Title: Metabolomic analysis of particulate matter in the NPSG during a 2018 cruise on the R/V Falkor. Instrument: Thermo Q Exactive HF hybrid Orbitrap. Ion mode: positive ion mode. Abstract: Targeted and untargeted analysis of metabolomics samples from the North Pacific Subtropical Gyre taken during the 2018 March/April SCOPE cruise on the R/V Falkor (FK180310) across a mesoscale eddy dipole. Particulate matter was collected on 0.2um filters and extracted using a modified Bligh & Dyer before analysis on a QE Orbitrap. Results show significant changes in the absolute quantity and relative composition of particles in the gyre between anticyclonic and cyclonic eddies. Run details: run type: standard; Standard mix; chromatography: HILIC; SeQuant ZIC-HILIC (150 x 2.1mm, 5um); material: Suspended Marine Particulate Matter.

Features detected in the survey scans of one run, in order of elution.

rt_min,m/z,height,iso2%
14.44,72.045,3.4e4,-
14.44,228.123,3.3e4,-
14.44,287.149,2.9e4,-
14.44,259.118,2.6e4,-
14.46,118.986,3.4e4,-
14.49,172.133,4.8e4,-
14.49,340.348,3.3e4,-
14.49,115.123,2.9e4,-
14.50,253.180,2.9e4,-
14.50,154.123,2.7e4,-
14.52,122.547,3.6e4,-
14.52,203.092,3.4e4,-
14.52,224.128,3.1e4,-
14.52,191.957,3.0e4,-
14.52,324.077,2.6e4,-
14.55,84.045,3.9e4,-
14.55,142.086,3.6e4,-
14.56,122.969,7.8e4,-
14.56,123.111,5.6e4,-
14.56,198.149,3.5e4,-
14.56,151.123,3.1e4,-
14.56,192.954,2.9e4,-
14.56,177.091,2.9e4,-
14.58,128.082,3.4e4,-
14.58,168.102,3.3e4,-
14.58,153.077,2.9e4,-
14.59,352.196,3.3e4,-
14.59,105.066,3.3e4,-
14.59,130.098,3.0e4,-
14.59,171.138,3.0e4,-
14.59,163.033,3.0e4,-
14.61,278.211,3.7e4,-
14.61,332.207,3.5e4,-
14.61,106.038,3.4e4,-
14.63,241.107,5.1e4,-
14.63,320.170,3.9e4,-
14.63,243.016,3.5e4,-
14.63,145.934,3.2e4,-
14.64,364.196,3.2e4,-
14.64,126.091,3.1e4,-
14.67,99.532,6.2e4,-
14.67,382.243,3.2e4,-
14.67,142.123,2.7e4,-
14.67,212.938,2.6e4,-
14.69,152.082,4.3e4,-
14.69,142.048,4.2e4,-
14.69,165.127,4.0e4,-
14.69,245.139,3.7e4,-
14.69,99.092,2.3e4,-
14.70,167.071,5.5e4,-
14.70,122.547,4.0e4,-
14.72,103.051,4.2e4,-
14.72,229.107,3.9e4,-
14.72,239.164,3.0e4,-
14.73,191.107,3.8e4,-
14.73,83.086,3.5e4,-
14.73,139.087,3.4e4,-
14.73,196.961,3.1e4,-
14.73,411.989,2.9e4,-
14.75,225.149,4.1e4,-
14.75,290.269,4.0e4,-
14.75,123.394,4.0e4,-
14.75,171.959,3.7e4,-
14.75,122.689,3.7e4,-
14.75,131.082,3.5e4,-
14.75,167.093,3.5e4,-
14.75,279.046,3.2e4,-
14.75,292.139,3.1e4,-
14.75,124.025,2.8e4,-
14.76,256.264,6.5e4,-
14.76,284.295,6.0e4,-
14.76,207.102,3.6e4,-
14.76,273.133,3.5e4,-
14.76,249.185,3.3e4,-
14.76,105.066,2.7e4,-
14.78,95.049,9.5e4,-
14.78,210.113,3.6e4,-
14.78,311.185,3.5e4,-
14.78,137.132,3.4e4,-
14.78,232.191,3.3e4,-
14.78,302.196,3.3e4,-
14.78,96.089,3.0e4,-
14.78,259.118,2.7e4,-
14.79,274.165,5.3e4,-
14.79,198.040,4.4e4,-
14.79,266.160,4.2e4,-
14.79,117.103,3.5e4,-
14.81,113.096,4.4e4,-
14.81,328.978,3.7e4,-
14.82,258.134,4.5e4,-
14.82,117.989,4.2e4,-
14.82,167.143,3.3e4,-
14.82,171.138,3.2e4,-
14.82,64.016,3.2e4,-
14.82,153.077,3.0e4,-
14.84,163.033,4.1e4,-
14.84,243.016,4.0e4,-
14.84,398.968,3.9e4,-
14.84,84.064,3.7e4,-
14.84,120.973,3.5e4,-
14.84,142.123,3.5e4,-
14.84,454.960,3.4e4,-
14.85,97.040,5.0e4,-
14.85,112.062,3.5e4,-
14.85,108.081,3.2e4,-
14.85,315.180,2.9e4,-
14.85,341.196,2.9e4,-
14.87,115.123,4.3e4,-
14.87,253.180,4.1e4,-
14.87,220.118,4.0e4,-
14.87,290.196,3.7e4,-
14.87,320.170,3.6e4,-
14.87,161.133,2.7e4,-
14.88,154.948,3.9e4,-
14.90,104.082,7.3e4,-
14.90,128.082,3.6e4,-
14.90,83.086,3.2e4,-
14.90,96.056,3.0e4,-
14.90,114.066,2.6e4,-
14.91,122.968,3.9e4,-
14.91,147.117,3.8e4,-
14.91,84.045,3.0e4,-
14.91,96.089,3.0e4,-
14.93,229.107,4.3e4,-
14.93,184.105,2.8e4,-
14.94,163.112,5.0e4,-
14.94,112.087,4.4e4,-
14.94,95.546,4.4e4,-
14.94,136.087,3.1e4,-
14.96,100.040,4.2e4,-
14.97,269.035,9.1e4,-
14.97,180.102,4.7e4,-
14.97,340.348,3.8e4,-
14.97,187.144,3.3e4,-
14.99,143.070,5.7e4,-
14.99,122.547,3.9e4,-
14.99,647.884,3.8e4,-
14.99,126.091,3.5e4,-
14.99,222.170,3.5e4,-
14.99,167.093,3.5e4,-
14.99,129.066,3.5e4,-
15.01,277.199,4.9e4,-
15.01,289.984,2.7e4,-
15.02,98.995,7.6e4,-
15.02,172.097,3.8e4,-
15.02,273.133,3.5e4,-
15.02,93.041,3.5e4,-
15.02,71.030,3.4e4,-
15.02,227.265,3.4e4,-
15.02,228.131,3.1e4,-
15.02,191.957,2.8e4,-
15.04,167.154,5.5e4,-
15.04,270.279,4.2e4,-
15.04,332.207,3.5e4,-
15.04,302.160,3.2e4,-
15.04,280.176,3.0e4,-
15.04,294.191,3.0e4,-
15.05,329.964,3.6e4,-
15.05,364.197,3.5e4,-
15.05,172.153,3.5e4,-
15.05,151.035,3.3e4,-
15.05,122.060,3.0e4,-
15.05,306.155,2.9e4,-
15.07,239.164,3.7e4,-
15.08,212.938,3.4e4,-
15.08,130.098,3.1e4,-
15.10,91.543,9.5e4,-
15.10,83.050,4.0e4,-
15.10,192.954,3.7e4,-
15.10,128.107,3.7e4,-
15.10,143.003,3.0e4,-
15.10,299.149,2.9e4,-
15.10,249.185,2.8e4,-
15.11,140.082,7.4e4,-
15.11,503.912,4.5e4,-
15.11,251.128,3.8e4,-
15.11,499.952,3.0e4,-
15.13,105.066,3.4e4,-
15.13,149.133,3.0e4,-
15.14,178.123,4.4e4,-
15.16,213.160,5.5e4,-
15.16,246.134,3.2e4,-
15.16,64.016,3.1e4,-
15.16,196.961,3.1e4,-
15.17,153.127,4.2e4,-
15.17,294.191,3.5e4,-
15.17,649.883,2.9e4,-
15.20,179.143,4.4e4,-
15.20,149.082,3.4e4,-
15.20,500.949,3.1e4,-
15.20,350.181,3.1e4,-
15.20,126.091,2.9e4,-
15.20,202.108,2.8e4,-
15.22,273.133,3.3e4,-
15.22,98.985,2.9e4,-
15.22,175.112,2.9e4,-
15.23,244.191,4.3e4,-
15.23,269.175,3.7e4,-
15.23,220.118,3.2e4,-
15.25,178.986,4.9e4,-
15.25,193.002,4.8e4,-
15.25,191.957,3.3e4,-
15.26,95.050,9.0e4,-
15.26,168.102,4.1e4,-
15.26,207.018,3.6e4,-
15.26,142.123,3.4e4,-
15.26,107.050,3.1e4,-
15.26,96.089,3.0e4,-
15.26,227.200,2.8e4,-
15.29,196.093,6.9e4,-
15.29,137.060,3.9e4,-
15.29,73.065,3.6e4,-
15.29,163.033,3.3e4,-
15.31,105.954,6.5e4,-
15.31,376.233,4.5e4,-
15.31,352.196,3.6e4,-
15.31,152.107,3.2e4,-
15.31,302.160,3.0e4,-
15.31,137.132,2.6e4,-
15.32,145.097,5.7e4,-
15.32,71.030,3.6e4,-
15.32,192.954,3.5e4,-
15.32,340.348,3.4e4,-
15.32,353.981,3.1e4,-
15.34,177.091,3.5e4,-
15.36,85.077,4.1e4,-
15.37,123.111,3.4e4,-
15.39,80.980,4.5e4,-
15.39,117.103,3.4e4,-
15.40,98.978,7.2e4,-
15.40,127.112,5.2e4,-
15.40,149.133,3.7e4,-
15.40,228.123,3.7e4,-
15.40,320.170,3.6e4,-
15.40,280.176,3.3e4,-
15.40,191.107,2.8e4,-
15.42,123.092,4.9e4,-
15.42,294.191,3.8e4,-
15.42,128.082,3.3e4,-
15.42,142.123,3.2e4,-
15.42,157.170,3.0e4,-
15.43,228.069,4.9e4,-
15.43,199.169,4.5e4,-
15.43,126.103,4.1e4,-
15.43,154.948,3.8e4,-
15.43,123.394,3.7e4,-
15.43,249.185,3.6e4,-
15.43,236.953,3.6e4,-
15.43,93.041,3.4e4,-
15.43,122.689,3.3e4,-
15.43,105.034,3.2e4,-
15.43,198.149,3.1e4,-
15.43,253.180,3.1e4,-
15.45,226.103,4.9e4,-
15.45,279.001,3.2e4,-
15.45,183.036,2.6e4,-
15.46,163.033,4.7e4,-
15.46,142.048,4.1e4,-
15.46,167.143,3.8e4,-
15.46,84.064,3.8e4,-
15.46,103.051,3.6e4,-
15.46,364.197,3.0e4,-
15.48,114.055,3.4e4,-
15.48,542.940,2.8e4,-
15.49,139.988,5.5e4,-
15.49,177.091,4.0e4,-
15.49,97.040,3.4e4,-
15.49,332.207,3.3e4,-
15.49,98.985,2.9e4,-
15.49,129.066,2.9e4,-
15.49,126.091,2.8e4,-
15.51,232.984,4.1e4,-
15.51,121.065,4.1e4,-
15.51,171.138,3.9e4,-
15.51,131.082,3.4e4,-
15.52,95.050,9.1e4,-
15.54,122.969,5.2e4,-
15.54,145.086,2.4e4,-
15.55,227.201,2.9e4,-
15.55,290.196,2.9e4,-
15.55,137.133,2.5e4,-
15.57,503.912,3.8e4,-
15.57,169.134,3.6e4,-
15.57,117.989,3.5e4,-
15.57,245.139,3.3e4,-
15.57,210.113,2.7e4,-
15.57,297.170,2.5e4,-
15.58,218.003,6.7e4,-
15.58,118.986,4.2e4,-
15.58,173.117,3.8e4,-
15.58,341.196,3.7e4,-
15.58,302.160,3.6e4,-
15.58,239.164,3.2e4,-
15.58,227.265,2.9e4,-
15.60,222.149,3.6e4,-
15.60,135.067,3.4e4,-
15.61,420.259,2.4e4,-
15.63,128.954,3.5e4,-
15.64,139.087,3.6e4,-
15.64,115.964,3.1e4,-
15.66,340.348,3.7e4,-
15.66,273.133,3.7e4,-
15.66,119.126,2.6e4,-
15.67,98.069,4.3e4,-
15.67,171.959,2.9e4,-
15.67,90.055,2.7e4,-
15.67,108.081,2.7e4,-
15.69,152.107,3.5e4,-
15.69,144.031,2.8e4,-
15.71,136.112,4.3e4,-
15.71,332.207,4.1e4,-
15.71,107.050,3.1e4,-
15.71,85.051,2.8e4,-
15.72,142.086,3.9e4,-
15.72,225.149,3.4e4,-
15.72,454.961,3.3e4,-
15.72,65.012,2.6e4,-
15.74,163.112,4.1e4,-
15.74,114.055,3.7e4,-
15.74,122.969,3.7e4,-
15.74,64.017,3.4e4,-
15.74,112.062,3.3e4,-
15.75,143.003,3.4e4,-
15.75,136.000,3.0e4,-
15.75,102.029,2.8e4,-
15.78,178.123,3.5e4,-
15.78,278.212,3.4e4,-
15.78,253.180,3.1e4,-
15.78,191.107,3.1e4,-
15.78,289.984,3.0e4,-
15.78,382.243,3.0e4,-
15.78,398.968,2.9e4,-
15.78,71.030,2.8e4,-
15.78,350.181,2.5e4,-
15.80,220.118,3.6e4,-
15.80,72.045,3.1e4,-
15.80,136.087,2.7e4,-
15.81,145.934,3.1e4,-
15.81,279.001,3.0e4,-
15.83,83.050,4.0e4,-
15.83,168.102,3.8e4,-
15.83,202.180,3.7e4,-
15.83,112.084,3.2e4,-
15.83,151.123,3.2e4,-
15.83,157.122,2.9e4,-
15.84,228.232,5.0e4,-
15.84,408.223,3.5e4,-
15.84,236.953,3.3e4,-
15.84,222.149,3.1e4,-
15.84,203.092,3.0e4,-
15.84,184.105,2.7e4,-
15.86,302.160,3.8e4,-
15.86,228.123,3.2e4,-
15.86,251.128,2.8e4,-
15.87,299.149,3.6e4,-
15.87,352.196,3.0e4,-
15.87,106.038,2.9e4,-
15.89,152.047,4.9e4,-
15.89,128.107,4.2e4,-
15.89,105.066,3.9e4,-
15.89,128.954,3.3e4,-
15.89,171.959,3.3e4,-
15.89,131.082,3.0e4,-
15.89,273.133,3.0e4,-
15.90,122.969,4.6e4,-
15.90,229.107,3.2e4,-
15.92,123.112,3.8e4,-
15.92,151.035,3.7e4,-
15.92,172.153,3.4e4,-
15.92,183.036,3.0e4,-
15.92,149.082,3.0e4,-
15.95,142.123,3.7e4,-
15.95,108.081,3.4e4,-
15.98,84.045,3.5e4,-
15.99,196.961,4.2e4,-
15.99,132.066,2.7e4,-
15.99,219.047,2.7e4,-
16.01,165.128,4.1e4,-
16.01,122.689,3.6e4,-
16.01,96.056,2.6e4,-
16.01,297.170,2.4e4,-
16.01,153.077,2.2e4,-
16.02,258.134,3.7e4,-
16.02,243.016,3.5e4,-
16.02,167.093,3.5e4,-
16.02,102.029,3.4e4,-
16.02,187.144,3.3e4,-
16.02,647.883,3.2e4,-
16.02,136.996,3.1e4,-
16.02,139.087,3.0e4,-
16.02,222.149,2.9e4,-
16.02,340.348,2.6e4,-
16.02,161.013,2.6e4,-
16.04,138.028,4.5e4,-
16.06,90.056,3.3e4,-
16.06,106.038,3.0e4,-
16.06,117.989,3.0e4,-
16.06,137.132,2.8e4,-
16.06,408.223,2.4e4,-
16.07,83.086,3.6e4,-
